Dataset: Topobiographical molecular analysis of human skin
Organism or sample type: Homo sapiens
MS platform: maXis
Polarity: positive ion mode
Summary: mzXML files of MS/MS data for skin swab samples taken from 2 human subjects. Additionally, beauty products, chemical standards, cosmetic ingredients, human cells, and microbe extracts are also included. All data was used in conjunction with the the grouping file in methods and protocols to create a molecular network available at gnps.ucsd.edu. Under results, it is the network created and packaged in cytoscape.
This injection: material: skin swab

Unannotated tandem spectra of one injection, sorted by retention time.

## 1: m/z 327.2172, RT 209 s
[139.0539,9%]
[149.9841,10%]
[153.0898,9%]
[177.0532,11%]
[189.0853,9%]
[210.1566,10%]
[251.1624,13%]
[267.2631,13%]
[285.2775,28%]
[286.2827,12%]
[295.1507,9%]
[303.2864,16%]
[325.1969,20%]
[327.2148,100%]

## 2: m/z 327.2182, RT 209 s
[105.0696,19%]
[131.0854,28%]
[143.1060,27%]
[143.8776,19%]
[187.1709,24%]
[219.0979,18%]
[251.2046,19%]
[267.2668,30%]
[268.2732,24%]
[275.2094,19%]
[285.2775,100%]
[286.2820,24%]
[303.2935,21%]
[325.1994,21%]

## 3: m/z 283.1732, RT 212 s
[105.0742,8%]
[107.0489,100%]
[109.1053,7%]
[121.0665,10%]
[125.0983,14%]
[147.0797,9%]
[149.0579,8%]
[155.0691,8%]
[189.1260,17%]
[189.1646,11%]
[190.1320,12%]
[204.1534,8%]
[221.1283,7%]
[283.1695,25%]

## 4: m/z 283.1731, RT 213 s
[97.1027,7%]
[103.0782,6%]
[107.0492,100%]
[108.0526,18%]
[133.0630,18%]
[147.0801,23%]
[149.0991,7%]
[153.1267,8%]
[171.1158,6%]
[189.1274,31%]
[211.0742,21%]
[223.1304,6%]
[246.1219,6%]
[281.1587,11%]

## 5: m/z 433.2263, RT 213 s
[107.0499,27%]
[108.0522,17%]
[121.0642,9%]
[131.0502,20%]
[133.0507,10%]
[145.0677,11%]
[147.0803,9%]
[187.1126,13%]
[283.1656,9%]
[307.1709,100%]
[308.1751,23%]
[349.1801,23%]
[361.1773,13%]
[433.2211,12%]

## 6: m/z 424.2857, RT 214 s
[110.0718,20%]
[123.0807,10%]
[143.0844,9%]
[146.0656,12%]
[192.0879,11%]
[200.0803,10%]
[237.1597,9%]
[268.0681,9%]
[317.1045,10%]
[318.0895,9%]
[319.2003,9%]
[380.9378,10%]
[405.2199,16%]
[424.2805,100%]

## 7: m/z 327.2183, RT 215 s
[104.0706,4%]
[107.0899,5%]
[113.0613,7%]
[157.1009,5%]
[167.0673,5%]
[260.0916,6%]
[267.2681,13%]
[268.2669,5%]
[285.2772,16%]
[286.3041,5%]
[289.9793,5%]
[309.1609,5%]
[325.1950,24%]
[327.2136,100%]

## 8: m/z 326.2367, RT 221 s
[133.0917,25%]
[135.1179,25%]
[147.1161,24%]
[165.1270,42%]
[166.1290,24%]
[205.1962,29%]
[206.2038,20%]
[215.1775,25%]
[233.1893,72%]
[240.1599,78%]
[285.2779,100%]
[290.2048,21%]
[308.2255,38%]
[324.2213,24%]

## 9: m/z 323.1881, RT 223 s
[143.0847,29%]
[145.1017,28%]
[154.0581,22%]
[163.0825,22%]
[213.1657,29%]
[231.1791,45%]
[232.1761,27%]
[240.1605,31%]
[249.1821,24%]
[254.1745,21%]
[267.2678,35%]
[278.2075,55%]
[285.2790,100%]
[321.1649,29%]

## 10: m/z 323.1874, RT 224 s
[107.0487,60%]
[109.1032,67%]
[120.0514,52%]
[142.9634,55%]
[151.1478,52%]
[192.1375,60%]
[203.1830,55%]
[217.1239,57%]
[223.2017,57%]
[249.1897,62%]
[253.1929,57%]
[271.1728,60%]
[285.2776,88%]
[321.1715,100%]

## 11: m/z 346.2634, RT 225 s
[137.1265,13%]
[151.0769,13%]
[193.1573,18%]
[209.1174,13%]
[211.1690,49%]
[217.1940,19%]
[233.1892,14%]
[235.2040,21%]
[251.1994,37%]
[275.2013,17%]
[293.2119,42%]
[310.2364,27%]
[311.2214,100%]
[326.2344,15%]

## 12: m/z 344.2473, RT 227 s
[139.1096,14%]
[155.1126,16%]
[163.0759,40%]
[233.1895,23%]
[251.2008,100%]
[252.2065,17%]
[280.2248,27%]
[293.2135,27%]
[308.2225,36%]
[310.2345,17%]
[311.2202,19%]
[326.2322,98%]
[327.2357,32%]
[328.2408,28%]

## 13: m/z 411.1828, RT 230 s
[159.1183,9%]
[187.0486,10%]
[194.7812,10%]
[212.1471,10%]
[217.0818,100%]
[218.0861,23%]
[251.1588,9%]
[257.1405,11%]
[263.1368,10%]
[273.1473,10%]
[277.1873,10%]
[300.1835,10%]
[341.2247,9%]
[391.2471,10%]

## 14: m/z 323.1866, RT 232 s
[134.1004,4%]
[164.1072,4%]
[173.1503,5%]
[193.1198,4%]
[225.1096,4%]
[227.1695,4%]
[251.1965,5%]
[267.2744,5%]
[285.2772,13%]
[299.0855,4%]
[303.2906,6%]
[308.1933,8%]
[321.1666,12%]
[323.1823,100%]

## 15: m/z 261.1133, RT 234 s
[113.0548,5%]
[125.1027,5%]
[143.9983,8%]
[185.0823,6%]
[185.1094,5%]
[189.1707,11%]
[202.0763,6%]
[223.0938,6%]
[227.1095,6%]
[231.0515,5%]
[241.1257,5%]
[259.0900,8%]
[259.1126,6%]
[261.1094,100%]

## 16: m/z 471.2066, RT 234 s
[105.0688,13%]
[107.0548,9%]
[123.0432,8%]
[129.0696,10%]
[130.0382,9%]
[135.0437,9%]
[147.0427,15%]
[193.1032,10%]
[197.1132,8%]
[208.0880,9%]
[261.1172,14%]
[307.1574,9%]
[309.1481,100%]
[310.1497,11%]

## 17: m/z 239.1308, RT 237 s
[105.0335,46%]
[106.0381,9%]
[163.0758,100%]
[164.0791,19%]
[219.1500,3%]
[220.1497,2%]
[220.2146,2%]

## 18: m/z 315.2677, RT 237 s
[105.0314,12%]
[133.0996,10%]
[149.0593,13%]
[151.0646,9%]
[158.1116,8%]
[163.0444,9%]
[163.1104,8%]
[205.1914,9%]
[212.2013,100%]
[213.2051,16%]
[219.1673,10%]
[222.0773,10%]
[227.0676,9%]
[283.1886,10%]

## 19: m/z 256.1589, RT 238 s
[105.0326,15%]
[106.0355,3%]
[125.0921,2%]
[163.0757,100%]
[164.0800,12%]
[212.2049,2%]
[219.2122,2%]
[239.1279,3%]

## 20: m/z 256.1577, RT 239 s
[105.0324,26%]
[109.0990,8%]
[112.0888,6%]
[117.0919,5%]
[121.1062,5%]
[139.1102,5%]
[163.0752,100%]
[163.1460,6%]
[164.0787,24%]
[165.0780,8%]
[201.1335,5%]
[217.1160,5%]
[239.1284,8%]
[240.1358,6%]

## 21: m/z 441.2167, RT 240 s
[137.0638,37%]
[147.0789,35%]
[183.0998,35%]
[235.1463,35%]
[258.9545,40%]
[287.1322,35%]
[329.1687,38%]
[345.1323,35%]
[405.2520,38%]
[420.2406,35%]
[425.3219,35%]
[438.3002,81%]
[439.2354,100%]
[439.2957,62%]

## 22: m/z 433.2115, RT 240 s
[155.0712,15%]
[156.0724,5%]
[173.0806,6%]
[217.1065,15%]
[227.1276,8%]
[231.1215,7%]
[245.1388,17%]
[345.1572,5%]
[389.1786,11%]
[390.1988,6%]
[401.2150,10%]
[413.2148,8%]
[414.2123,5%]
[433.2061,100%]

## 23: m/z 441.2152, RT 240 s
[107.0467,8%]
[188.0888,7%]
[227.1277,8%]
[235.1251,8%]
[265.1531,8%]
[267.1122,8%]
[291.1689,7%]
[359.1183,8%]
[405.2282,7%]
[433.1275,8%]
[438.2950,14%]
[439.2294,11%]
[439.3104,13%]
[441.2087,100%]

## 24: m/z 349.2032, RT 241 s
[139.0821,46%]
[168.1046,58%]
[182.0629,40%]
[210.1336,58%]
[215.0791,42%]
[258.0979,42%]
[261.1251,40%]
[261.1636,40%]
[268.0585,42%]
[273.1901,40%]
[276.2184,40%]
[327.1635,68%]
[333.3272,44%]
[347.1790,100%]

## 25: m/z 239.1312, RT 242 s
[105.0335,29%]
[106.0370,4%]
[117.0907,12%]
[118.0945,2%]
[123.0464,4%]
[163.0755,100%]
[164.0779,14%]
[223.2059,3%]
[237.2235,3%]
[239.1280,11%]

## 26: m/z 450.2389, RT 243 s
[127.0695,5%]
[137.0635,4%]
[155.0717,11%]
[217.1053,5%]
[227.1256,15%]
[243.1220,9%]
[267.1619,6%]
[409.0787,5%]
[413.2193,20%]
[414.2220,5%]
[432.2031,5%]
[433.2072,100%]
[434.2096,24%]
[450.2411,5%]

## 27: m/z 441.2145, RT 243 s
[119.0831,73%]
[125.1049,62%]
[179.1265,65%]
[181.0501,59%]
[183.0997,59%]
[191.0889,62%]
[199.1084,62%]
[249.0875,76%]
[302.0636,65%]
[326.1751,73%]
[389.2987,59%]
[425.3148,100%]
[431.0855,59%]
[435.1653,70%]

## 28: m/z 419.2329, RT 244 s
[157.0835,10%]
[171.0992,10%]
[213.1132,40%]
[214.1139,12%]
[227.1271,66%]
[231.1232,24%]
[245.1381,46%]
[246.1413,14%]
[383.2098,31%]
[384.2072,13%]
[387.2339,20%]
[401.2164,100%]
[402.2226,27%]
[417.1924,10%]

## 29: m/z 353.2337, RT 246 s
[107.0487,6%]
[109.1052,5%]
[131.0490,5%]
[139.0773,5%]
[145.0677,6%]
[156.0932,5%]
[196.0262,5%]
[238.0760,6%]
[277.2171,11%]
[311.1461,6%]
[335.2201,10%]
[351.1827,13%]
[351.2155,33%]
[353.2290,100%]

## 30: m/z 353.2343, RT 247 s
[93.0705,4%]
[112.9936,4%]
[136.0924,4%]
[155.1079,4%]
[164.1124,4%]
[175.1495,5%]
[219.1479,4%]
[221.0977,4%]
[235.0896,5%]
[263.1367,4%]
[277.2137,4%]
[335.2193,4%]
[351.2140,16%]
[353.2290,100%]

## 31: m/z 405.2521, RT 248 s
[183.1063,8%]
[217.1439,16%]
[227.1277,32%]
[229.1413,7%]
[245.1358,36%]
[293.2091,7%]
[369.2240,43%]
[370.2214,10%]
[385.2444,9%]
[386.2648,7%]
[387.2359,100%]
[388.2425,37%]
[389.2455,8%]
[403.2369,12%]

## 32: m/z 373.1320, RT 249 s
[117.0382,9%]
[125.0973,16%]
[152.0829,9%]
[153.0193,13%]
[156.0783,9%]
[163.0734,12%]
[181.0128,15%]
[183.1031,9%]
[299.0562,11%]
[325.2149,9%]
[337.2054,9%]
[343.0721,12%]
[371.1793,9%]
[373.1291,100%]

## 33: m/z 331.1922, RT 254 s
[101.0566,6%]
[105.0330,13%]
[121.1006,6%]
[128.0598,7%]
[149.0602,26%]
[177.0883,100%]
[178.0926,16%]
[195.0979,18%]
[279.2346,16%]
[286.2255,11%]
[297.7429,7%]
[314.2611,9%]
[329.1462,7%]
[331.1933,8%]

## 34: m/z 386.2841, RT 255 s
[109.0774,10%]
[120.0545,8%]
[121.0665,9%]
[121.1015,8%]
[122.0705,10%]
[133.0612,8%]
[133.0803,8%]
[133.9256,8%]
[163.0750,8%]
[217.1425,8%]
[250.1526,13%]
[349.2333,10%]
[367.2408,8%]
[386.2803,100%]

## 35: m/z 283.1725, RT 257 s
[99.0836,4%]
[107.0493,100%]
[108.0532,23%]
[117.0927,4%]
[133.0634,9%]
[147.0768,10%]
[149.1313,7%]
[175.1047,6%]
[179.0360,4%]
[188.0723,5%]
[189.1267,21%]
[231.0968,5%]
[243.2312,5%]
[283.1693,18%]

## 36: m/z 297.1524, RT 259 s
[103.0529,4%]
[107.0493,100%]
[108.0544,10%]
[133.0650,11%]
[139.1125,6%]
[141.0964,4%]
[170.0434,4%]
[208.0493,4%]
[239.2404,5%]
[257.2479,21%]
[258.2458,8%]
[275.2572,4%]
[295.1494,4%]
[295.1875,6%]

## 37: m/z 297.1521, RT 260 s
[97.1067,6%]
[107.0492,100%]
[108.0529,16%]
[131.9724,5%]
[133.0647,9%]
[149.1355,5%]
[151.1135,6%]
[240.2467,6%]
[257.2473,22%]
[263.1658,8%]
[276.1004,7%]
[277.1848,11%]
[277.2236,6%]
[295.1560,6%]

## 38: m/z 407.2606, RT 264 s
[93.0406,38%]
[95.0611,38%]
[121.0389,98%]
[137.0496,48%]
[139.0492,100%]
[139.1500,40%]
[227.1234,40%]
[298.1340,40%]
[341.0153,40%]
[341.2503,53%]
[368.4043,41%]
[387.2301,47%]
[389.2370,60%]
[405.2271,78%]

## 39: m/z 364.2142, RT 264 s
[105.0709,58%]
[127.0785,50%]
[146.0776,60%]
[146.1064,52%]
[167.0690,58%]
[225.1604,48%]
[240.2251,54%]
[247.0647,44%]
[280.1531,58%]
[289.1435,44%]
[315.1639,48%]
[327.2111,100%]
[331.1419,54%]
[331.2034,44%]

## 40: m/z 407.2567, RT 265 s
[121.0403,14%]
[127.0762,8%]
[139.0501,13%]
[225.1245,7%]
[229.1457,9%]
[245.1372,8%]
[369.2223,8%]
[371.2591,8%]
[372.2455,7%]
[387.2322,15%]
[389.2008,7%]
[389.2424,13%]
[405.2340,17%]
[407.2545,100%]

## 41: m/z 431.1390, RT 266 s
[257.0448,9%]
[272.0378,10%]
[287.0512,25%]
[288.0625,10%]
[301.0694,9%]
[329.0667,13%]
[340.0548,21%]
[341.0630,9%]
[343.0434,14%]
[357.0632,11%]
[358.0630,11%]
[386.0680,15%]
[401.0871,13%]
[431.1356,100%]

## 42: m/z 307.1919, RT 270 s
[143.0918,5%]
[159.1108,5%]
[169.0648,6%]
[170.0434,5%]
[179.0814,7%]
[182.1219,5%]
[207.9633,6%]
[223.2433,6%]
[227.1427,5%]
[247.1350,6%]
[273.1868,6%]
[289.1739,6%]
[291.1955,7%]
[307.1890,100%]

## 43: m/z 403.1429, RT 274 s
[153.0922,6%]
[218.1014,10%]
[226.2156,6%]
[240.2301,8%]
[257.0734,10%]
[270.2415,12%]
[297.0275,7%]
[315.0430,6%]
[325.0730,8%]
[329.0648,7%]
[370.0989,6%]
[401.1210,11%]
[401.2360,7%]
[403.1380,100%]

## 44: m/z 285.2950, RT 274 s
[99.0460,7%]
[153.1242,7%]
[155.1036,7%]
[200.1366,9%]
[215.1711,8%]
[216.2059,8%]
[229.1636,8%]
[229.9950,8%]
[240.2330,100%]
[241.0640,10%]
[241.2359,10%]
[243.2327,7%]
[251.1940,22%]
[267.1898,7%]

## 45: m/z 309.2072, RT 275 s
[91.0542,7%]
[100.0796,7%]
[123.0455,8%]
[126.0072,7%]
[213.1619,8%]
[238.0424,8%]
[249.1379,7%]
[251.1629,7%]
[252.1280,7%]
[276.1060,7%]
[289.2246,7%]
[290.2536,8%]
[307.1644,7%]
[309.2028,100%]

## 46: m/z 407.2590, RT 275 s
[93.0418,47%]
[105.0679,76%]
[122.1056,47%]
[139.0498,100%]
[145.1013,45%]
[180.0405,45%]
[211.0193,43%]
[245.1560,55%]
[274.2163,41%]
[301.1661,51%]
[312.1078,47%]
[325.1707,45%]
[363.2140,55%]
[405.2293,67%]

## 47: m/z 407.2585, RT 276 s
[107.0673,9%]
[122.9860,9%]
[143.1085,9%]
[155.1409,8%]
[156.0834,9%]
[181.0905,9%]
[227.1218,9%]
[249.0721,9%]
[249.1254,8%]
[320.0821,8%]
[373.2208,12%]
[405.1510,9%]
[405.2552,20%]
[407.2544,100%]

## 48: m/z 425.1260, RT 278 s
[107.0818,4%]
[135.0809,4%]
[153.0555,4%]
[159.1109,4%]
[213.1098,7%]
[268.1173,4%]
[303.1881,4%]
[313.2119,4%]
[395.0709,14%]
[402.2842,4%]
[410.0982,14%]
[411.1027,5%]
[423.2426,6%]
[425.1210,100%]

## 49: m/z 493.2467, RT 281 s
[109.1032,5%]
[135.9348,6%]
[143.0871,6%]
[189.0990,6%]
[233.1902,5%]
[282.0978,6%]
[319.1827,5%]
[327.1923,6%]
[417.2343,5%]
[452.7293,6%]
[455.2219,5%]
[474.2099,10%]
[491.2742,12%]
[493.2401,100%]

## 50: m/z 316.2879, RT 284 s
[105.0281,7%]
[123.1226,7%]
[138.1340,7%]
[149.0607,20%]
[157.0958,7%]
[175.0957,7%]
[196.0958,9%]
[221.1214,8%]
[250.2530,10%]
[252.2731,8%]
[262.2548,8%]
[280.2629,100%]
[281.2690,16%]
[298.2705,22%]

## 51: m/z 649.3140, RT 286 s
[109.0990,6%]
[111.0447,12%]
[112.0509,7%]
[123.0807,7%]
[124.0863,6%]
[155.0690,47%]
[156.0758,9%]
[173.0770,6%]
[217.1040,9%]
[265.1442,6%]
[335.1728,6%]
[359.1257,8%]
[605.2941,8%]
[649.3057,100%]

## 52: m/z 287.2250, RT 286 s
[95.0895,69%]
[116.0616,75%]
[121.0998,61%]
[139.1149,64%]
[140.1203,72%]
[147.1151,78%]
[167.1007,69%]
[167.1418,89%]
[169.1165,67%]
[179.1558,67%]
[217.1951,67%]
[246.0938,64%]
[251.2075,83%]
[285.2761,100%]

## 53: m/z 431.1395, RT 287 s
[218.0591,9%]
[263.2013,9%]
[288.0673,8%]
[299.0571,7%]
[329.0668,14%]
[343.0437,34%]
[345.0600,9%]
[357.0377,9%]
[358.0742,11%]
[359.0805,8%]
[401.0876,9%]
[415.2628,9%]
[416.1172,9%]
[431.1336,100%]

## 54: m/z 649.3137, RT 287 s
[111.0442,41%]
[116.0723,25%]
[155.0692,100%]
[175.0713,26%]
[217.1086,63%]
[365.1449,31%]
[407.2234,27%]
[425.2111,34%]
[433.2070,29%]
[434.2243,28%]
[489.0527,30%]
[505.2144,26%]
[582.3680,26%]
[605.2776,41%]

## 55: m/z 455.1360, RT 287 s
[196.0735,5%]
[225.1662,5%]
[281.1401,5%]
[306.6698,6%]
[340.2226,5%]
[411.6647,6%]
[412.2781,5%]
[425.0800,7%]
[440.1054,13%]
[441.1130,7%]
[453.1237,9%]
[453.2547,11%]
[453.3553,5%]
[455.1317,100%]

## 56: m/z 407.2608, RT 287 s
[93.0436,29%]
[100.0517,27%]
[121.0396,53%]
[163.1104,34%]
[169.1216,32%]
[187.1328,28%]
[211.1468,27%]
[249.1440,28%]
[306.1617,30%]
[333.1528,27%]
[365.7492,29%]
[386.7571,27%]
[389.2468,100%]
[405.2658,46%]

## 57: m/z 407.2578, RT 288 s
[93.0475,7%]
[95.0507,7%]
[107.0466,7%]
[121.0396,26%]
[139.0562,6%]
[159.1107,7%]
[182.0842,7%]
[212.9876,7%]
[310.3470,7%]
[328.1350,7%]
[389.2426,16%]
[390.2442,9%]
[405.2617,11%]
[407.2520,100%]

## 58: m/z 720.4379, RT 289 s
[255.0533,9%]
[270.2816,10%]
[288.2885,100%]
[289.2931,20%]
[290.2987,11%]
[373.0898,14%]
[375.0971,9%]
[403.1009,50%]
[404.1084,12%]
[405.1079,9%]
[433.1493,65%]
[434.1538,31%]
[435.1551,9%]
[455.1366,10%]

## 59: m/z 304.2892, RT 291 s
[113.0574,18%]
[138.0453,18%]
[168.0633,17%]
[209.1663,17%]
[215.1793,17%]
[228.0605,19%]
[237.1046,17%]
[256.1149,16%]
[267.0698,16%]
[267.1955,61%]
[268.1960,20%]
[268.2619,44%]
[286.2749,100%]
[287.2690,26%]

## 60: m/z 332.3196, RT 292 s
[98.9832,90%]
[105.0330,61%]
[105.0668,54%]
[113.0993,56%]
[137.1335,63%]
[149.0612,100%]
[173.1242,56%]
[175.1180,66%]
[219.0774,56%]
[221.1569,59%]
[248.0344,56%]
[270.3092,61%]
[277.2071,59%]
[324.0459,56%]

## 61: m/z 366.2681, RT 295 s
[112.0131,10%]
[119.0805,13%]
[121.0424,10%]
[150.0913,10%]
[170.0797,12%]
[196.0976,10%]
[212.1282,13%]
[228.2287,11%]
[245.2214,10%]
[286.2470,10%]
[348.2544,100%]
[349.2555,27%]
[364.2564,11%]
[366.2626,53%]

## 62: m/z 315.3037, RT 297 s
[105.0331,8%]
[125.0930,7%]
[149.0586,17%]
[163.1511,9%]
[168.9925,7%]
[229.0434,6%]
[254.2480,100%]
[255.2511,13%]
[265.2211,7%]
[279.2019,7%]
[280.2598,8%]
[298.2725,27%]
[299.2750,12%]
[313.2539,7%]

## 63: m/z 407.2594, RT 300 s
[93.0435,3%]
[121.0398,8%]
[186.0981,3%]
[203.1064,5%]
[214.1237,3%]
[238.1435,3%]
[325.1670,3%]
[387.2124,3%]
[389.2422,30%]
[390.2485,9%]
[390.2841,3%]
[405.2219,8%]
[405.2665,3%]
[407.2537,100%]

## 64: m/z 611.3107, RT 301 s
[158.0916,7%]
[173.1320,6%]
[178.0611,5%]
[211.0712,6%]
[227.1239,6%]
[364.1920,6%]
[375.2396,6%]
[385.2689,6%]
[402.2199,6%]
[430.2234,6%]
[578.3688,6%]
[609.3211,7%]
[609.3578,14%]
[611.3060,100%]

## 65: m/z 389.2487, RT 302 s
[121.0399,89%]
[149.0215,39%]
[160.0970,49%]
[173.0693,37%]
[179.0015,39%]
[187.1791,39%]
[209.0743,39%]
[221.1537,39%]
[229.1456,39%]
[234.1109,39%]
[353.2274,65%]
[371.2419,100%]
[372.2355,44%]
[373.7085,44%]

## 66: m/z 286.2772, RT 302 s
[123.1138,7%]
[135.1162,8%]
[137.0985,5%]
[145.0941,5%]
[148.1079,5%]
[189.1618,5%]
[197.1833,7%]
[238.2532,11%]
[250.2547,6%]
[268.1366,5%]
[268.2630,100%]
[269.2674,18%]
[270.2360,5%]
[270.2727,11%]

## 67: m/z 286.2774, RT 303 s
[95.0842,6%]
[97.0675,4%]
[113.0592,4%]
[139.1106,6%]
[195.1393,5%]
[217.1989,7%]
[233.1871,4%]
[238.2512,12%]
[239.2568,9%]
[250.2502,7%]
[251.2523,5%]
[268.2636,100%]
[269.2669,22%]
[270.2679,5%]

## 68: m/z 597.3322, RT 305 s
[97.1039,9%]
[121.1037,8%]
[127.1032,8%]
[219.0362,7%]
[245.0097,8%]
[294.1721,9%]
[303.1879,9%]
[308.0154,8%]
[337.1640,8%]
[399.2392,8%]
[463.2298,8%]
[565.4210,9%]
[595.3398,49%]
[597.3240,100%]

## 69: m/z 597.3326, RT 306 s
[106.0739,21%]
[119.0710,21%]
[215.1286,22%]
[230.0891,21%]
[233.1962,23%]
[252.1343,25%]
[256.1182,22%]
[316.8994,23%]
[366.1907,22%]
[371.2171,29%]
[559.3519,29%]
[594.2992,27%]
[595.3354,100%]
[595.3776,31%]

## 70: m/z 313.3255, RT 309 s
[105.0317,28%]
[105.0729,13%]
[121.0993,23%]
[123.1161,18%]
[128.0643,11%]
[149.0613,31%]
[163.0699,11%]
[172.1055,11%]
[268.2640,57%]
[269.2662,20%]
[279.2168,13%]
[281.2069,12%]
[311.2184,21%]
[313.3209,100%]

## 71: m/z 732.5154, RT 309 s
[106.0816,10%]
[264.2701,9%]
[281.1636,9%]
[282.2791,14%]
[316.3220,80%]
[317.3199,29%]
[318.2995,100%]
[319.3028,22%]
[434.1816,11%]
[437.1946,28%]
[438.1992,9%]
[453.1567,9%]
[522.2297,9%]
[581.8216,10%]

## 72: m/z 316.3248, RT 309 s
[137.1311,2%]
[149.0613,4%]
[151.1551,3%]
[197.1971,3%]
[207.2099,2%]
[217.1981,2%]
[238.8928,3%]
[269.2630,3%]
[279.2301,5%]
[280.2281,3%]
[300.2888,5%]
[301.2919,2%]
[314.3242,3%]
[316.3206,100%]

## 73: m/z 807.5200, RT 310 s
[173.0771,13%]
[251.1219,12%]
[268.2653,11%]
[319.1614,11%]
[335.3056,24%]
[390.3025,17%]
[393.2209,12%]
[393.3079,100%]
[394.3107,38%]
[401.2238,10%]
[415.2088,12%]
[437.1939,65%]
[438.1943,17%]
[456.9269,14%]

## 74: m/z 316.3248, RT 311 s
[102.0503,4%]
[105.0362,4%]
[106.0472,12%]
[123.1248,4%]
[149.0602,15%]
[149.1331,4%]
[150.1253,5%]
[193.0713,4%]
[262.1604,4%]
[281.2635,5%]
[296.2267,4%]
[297.1872,4%]
[314.3243,7%]
[316.3203,100%]

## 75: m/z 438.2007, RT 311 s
[121.0389,36%]
[153.0676,24%]
[241.1937,24%]
[259.1624,24%]
[289.1401,26%]
[295.2198,25%]
[308.0396,26%]
[325.2110,24%]
[350.2481,29%]
[417.2689,35%]
[418.2879,30%]
[435.2824,86%]
[436.2896,78%]
[438.1954,100%]

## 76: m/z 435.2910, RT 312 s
[93.0417,31%]
[107.0837,31%]
[119.0839,100%]
[120.9920,31%]
[121.0411,93%]
[135.0783,31%]
[196.0178,31%]
[219.0920,35%]
[351.1806,41%]
[354.2069,32%]
[366.2437,36%]
[406.3172,39%]
[417.2654,89%]
[433.2360,46%]

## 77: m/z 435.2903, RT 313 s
[99.0441,30%]
[105.0791,33%]
[107.0879,30%]
[119.0866,49%]
[121.0411,99%]
[122.0419,30%]
[135.0785,38%]
[210.1451,30%]
[211.1060,28%]
[239.1449,28%]
[249.0814,30%]
[417.2786,100%]
[418.2672,35%]
[433.2662,50%]

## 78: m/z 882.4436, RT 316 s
[101.0615,9%]
[111.0449,15%]
[127.0744,22%]
[155.0697,55%]
[173.0802,30%]
[217.1079,14%]
[221.1274,9%]
[327.0773,9%]
[389.1808,10%]
[865.3948,41%]
[866.4236,11%]
[868.4682,9%]
[879.5181,10%]
[882.4333,100%]

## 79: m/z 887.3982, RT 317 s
[163.0673,6%]
[265.1693,7%]
[300.2903,6%]
[316.3129,9%]
[319.1863,6%]
[338.1796,6%]
[361.2350,6%]
[568.8459,6%]
[682.4079,6%]
[778.3790,6%]
[815.4752,6%]
[883.4295,7%]
[884.4966,7%]
[887.3868,100%]

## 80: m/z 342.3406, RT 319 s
[105.0324,16%]
[110.0730,7%]
[139.0719,7%]
[163.0753,33%]
[181.1171,10%]
[189.1066,8%]
[240.2344,10%]
[251.1943,9%]
[303.1827,11%]
[307.2134,12%]
[325.1984,20%]
[326.2037,11%]
[340.2470,10%]
[342.3366,100%]

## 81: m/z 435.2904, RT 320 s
[105.0688,34%]
[121.0394,100%]
[125.0961,32%]
[133.1054,39%]
[142.9800,29%]
[211.0799,32%]
[231.0969,32%]
[234.0500,34%]
[237.1475,37%]
[241.0640,30%]
[281.1468,34%]
[341.2172,30%]
[415.2466,29%]
[417.2720,75%]

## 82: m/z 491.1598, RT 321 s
[105.0331,11%]
[149.0594,19%]
[150.0614,3%]
[197.0117,5%]
[215.0213,3%]
[249.0421,3%]
[267.0529,6%]
[334.0959,100%]
[335.0982,8%]
[371.0800,6%]
[389.0887,6%]
[475.1075,11%]
[476.1119,5%]
[489.3228,4%]

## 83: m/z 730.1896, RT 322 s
[105.0335,14%]
[149.0601,38%]
[150.0605,26%]
[156.9961,11%]
[197.0136,15%]
[215.0277,14%]
[237.1658,11%]
[337.1013,20%]
[416.0660,84%]
[417.0654,14%]
[420.0450,11%]
[434.0761,100%]
[435.0859,16%]
[448.0912,15%]

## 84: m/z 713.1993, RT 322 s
[149.0593,20%]
[150.0654,10%]
[178.9990,14%]
[197.0138,14%]
[215.0229,14%]
[226.1429,11%]
[249.0499,11%]
[267.0504,15%]
[395.1538,10%]
[399.0753,100%]
[400.0817,25%]
[417.0858,60%]
[554.2878,12%]
[687.3869,11%]

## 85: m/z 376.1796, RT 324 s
[99.0421,4%]
[105.0334,30%]
[111.0598,4%]
[127.1076,5%]
[149.0606,100%]
[150.0630,16%]
[164.1634,5%]
[173.1164,4%]
[214.1034,5%]
[255.2608,5%]
[291.2129,4%]
[317.1472,5%]
[329.2237,4%]
[343.2520,5%]

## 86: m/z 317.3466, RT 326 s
[97.9686,11%]
[98.1024,9%]
[105.0354,21%]
[111.1196,15%]
[121.1035,12%]
[133.0985,13%]
[138.0429,10%]
[149.0597,100%]
[150.0630,37%]
[167.1417,11%]
[171.1391,10%]
[173.1136,10%]
[245.2252,22%]
[263.2354,23%]

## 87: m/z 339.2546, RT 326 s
[100.9286,4%]
[125.0226,4%]
[149.0238,4%]
[153.0528,5%]
[176.0135,5%]
[184.1234,4%]
[211.0984,4%]
[212.0833,4%]
[230.0993,7%]
[257.1052,5%]
[260.2132,4%]
[337.1044,100%]
[337.2368,11%]
[339.2508,39%]

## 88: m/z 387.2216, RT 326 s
[117.0685,12%]
[119.0839,12%]
[135.0842,15%]
[147.0795,20%]
[173.0959,15%]
[191.1067,100%]
[192.1099,26%]
[193.1059,13%]
[201.1483,16%]
[227.1205,12%]
[237.1464,38%]
[254.2458,11%]
[369.2045,10%]
[385.2420,12%]

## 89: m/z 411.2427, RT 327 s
[111.0115,3%]
[119.0925,3%]
[135.0424,3%]
[141.0915,4%]
[202.0226,4%]
[216.0421,5%]
[223.1421,3%]
[226.1458,3%]
[253.1168,4%]
[259.1911,3%]
[337.1747,3%]
[373.2358,3%]
[408.8780,4%]
[409.1983,100%]

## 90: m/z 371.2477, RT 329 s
[111.0811,34%]
[125.0975,89%]
[127.1110,100%]
[128.1161,31%]
[131.0491,34%]
[143.1025,31%]
[171.1056,35%]
[189.1106,55%]
[227.1234,65%]
[239.1726,39%]
[268.2648,54%]
[305.2546,31%]
[317.2074,31%]
[355.2969,32%]

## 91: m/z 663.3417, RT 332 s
[99.0442,7%]
[119.0841,7%]
[163.1132,11%]
[173.1348,7%]
[211.0888,7%]
[285.0845,7%]
[341.1589,7%]
[385.2304,8%]
[610.3766,7%]
[624.3389,10%]
[633.6006,7%]
[643.3480,7%]
[661.4086,9%]
[663.3392,100%]
